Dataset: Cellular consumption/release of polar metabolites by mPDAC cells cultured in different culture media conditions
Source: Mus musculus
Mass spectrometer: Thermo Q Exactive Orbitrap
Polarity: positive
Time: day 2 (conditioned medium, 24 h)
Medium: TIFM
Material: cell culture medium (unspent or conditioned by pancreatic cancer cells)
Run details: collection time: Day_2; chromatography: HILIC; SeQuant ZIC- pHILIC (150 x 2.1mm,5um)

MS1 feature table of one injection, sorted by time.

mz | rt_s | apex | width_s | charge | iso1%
261.122 | 151 | 8.7e5 | 13 | 1 | 13
172.117 | 151 | 5.0e5 | 58 | - | -
174.113 | 151 | 4.1e5 | 11 | - | -
280.166 | 151 | 3.9e5 | 14 | - | -
130.087 | 151 | 3.8e5 | 14 | - | -
711.575 | 151 | 3.6e5 | 26 | 1 | 46
210.134 | 151 | 1.7e5 | 8 | - | -
186.113 | 151 | 1.5e5 | 17 | - | -
302.148 | 151 | 1.5e5 | 22 | - | -
241.105 | 151 | 1.3e5 | 8 | - | -
276.145 | 151 | 1.2e5 | 14 | - | -
374.172 | 151 | 1.1e5 | 10 | - | -
214.100 | 151 | 1.1e5 | 31 | - | -
356.373 | 151 | 1.0e5 | 58 | - | -
219.123 | 151 | 1.0e5 | 7 | - | -
213.113 | 151 | 9.8e4 | 13 | - | -
134.118 | 151 | 8.3e4 | 10 | - | -
184.061 | 153 | 5.1e5 | 12 | - | -
133.086 | 153 | 3.9e5 | 11 | - | -
231.124 | 153 | 2.5e5 | 8 | - | -
169.134 | 153 | 2.4e5 | 36 | - | -
149.119 | 153 | 2.0e5 | 11 | - | -
430.390 | 153 | 1.8e5 | 42 | - | -
228.124 | 153 | 1.6e5 | 25 | - | -
684.547 | 153 | 1.3e5 | 13 | - | -
194.085 | 154 | 7.6e5 | 58 | 1 | 12
267.146 | 154 | 3.0e5 | 14 | - | -
263.082 | 154 | 2.7e5 | 20 | - | -
158.082 | 154 | 1.6e5 | 18 | - | -
166.050 | 154 | 1.1e5 | 5 | - | -
335.358 | 155 | 2.0e5 | 35 | - | -
148.097 | 155 | 1.3e5 | 54 | - | -
188.129 | 155 | 1.2e5 | 31 | - | -
100.076 | 155 | 9.7e4 | 25 | - | -
247.167 | 155 | 8.9e4 | 17 | - | -
139.018 | 155 | 5.8e4 | 41 | - | -
114.092 | 156 | 6.1e5 | 14 | - | -
234.078 | 156 | 3.9e5 | 45 | - | -
188.121 | 156 | 3.0e5 | 13 | - | -
127.087 | 156 | 2.2e5 | 30 | - | -
142.087 | 156 | 9.0e4 | 22 | - | -
202.108 | 156 | 6.8e4 | 22 | - | -
142.123 | 156 | 5.3e4 | 11 | - | -
257.064 | 157 | 5.9e5 | 11 | 1 | 10
190.128 | 157 | 3.9e5 | 17 | - | -
227.176 | 157 | 2.9e5 | 16 | - | -
185.093 | 157 | 1.2e5 | 42 | - | -
150.113 | 157 | 9.2e4 | 47 | - | -
225.124 | 157 | 8.5e4 | 12 | - | -
158.097 | 157 | 7.3e4 | 18 | - | -
168.077 | 157 | 7.2e4 | 18 | - | -
215.103 | 157 | 4.5e4 | 11 | - | -
242.285 | 157 | 4.2e4 | 25 | - | -
152.111 | 159 | 5.7e5 | 18 | - | -
332.332 | 159 | 5.5e5 | 72 | - | -
204.124 | 159 | 2.3e5 | 19 | - | -
203.184 | 159 | 2.2e5 | 41 | - | -
252.109 | 159 | 2.2e5 | 12 | - | -
137.091 | 159 | 1.3e5 | 22 | - | -
164.067 | 159 | 9.8e4 | 42 | - | -
144.048 | 159 | 9.3e4 | 11 | - | -
189.124 | 159 | 7.9e4 | 22 | - | -
209.068 | 159 | 6.1e4 | 16 | - | -
139.051 | 159 | 6.0e4 | 40 | - | -
183.113 | 159 | 5.5e4 | 11 | - | -
260.187 | 159 | 5.3e4 | 11 | - | -
173.082 | 159 | 4.8e4 | 10 | - | -
166.087 | 159 | 4.6e4 | 7 | - | -
214.092 | 160 | 4.7e5 | 52 | - | -
125.071 | 160 | 3.7e5 | 35 | - | -
160.076 | 160 | 1.4e5 | 13 | - | -
245.150 | 160 | 7.6e4 | 19 | - | -
134.072 | 160 | 6.3e4 | 14 | - | -
187.108 | 160 | 5.0e4 | 31 | - | -
257.100 | 160 | 5.0e4 | 12 | - | -
199.108 | 160 | 4.0e4 | 51 | - | -
172.097 | 161 | 1.7e5 | 27 | - | -
75.100 | 161 | 5.7e4 | 23 | - | -
170.129 | 161 | 5.4e4 | 24 | - | -
226.084 | 161 | 4.9e4 | 13 | - | -
416.374 | 161 | 4.6e4 | 48 | - | -
168.102 | 161 | 3.9e4 | 6 | - | -
235.118 | 162 | 2.1e5 | 17 | - | -
333.335 | 162 | 1.4e5 | 70 | - | -
143.082 | 162 | 1.3e5 | 66 | - | -
208.064 | 164 | 7.3e5 | 14 | - | -
128.954 | 164 | 2.2e5 | 63 | - | -
191.111 | 164 | 2.1e5 | 47 | - | -
199.181 | 164 | 1.3e5 | 73 | - | -
102.128 | 164 | 6.0e4 | 50 | - | -
368.426 | 164 | 4.8e4 | 11 | - | -
116.071 | 164 | 4.1e4 | 25 | - | -
113.071 | 165 | 2.9e5 | 46 | - | -
400.888 | 165 | 1.1e5 | 37 | - | -
138.092 | 165 | 6.9e4 | 25 | - | -
206.139 | 165 | 6.6e4 | 25 | - | -
227.140 | 165 | 4.7e4 | 5 | - | -
315.159 | 165 | 4.2e4 | 18 | - | -
172.111 | 165 | 4.1e4 | 10 | - | -
252.145 | 166 | 2.2e5 | 21 | - | -
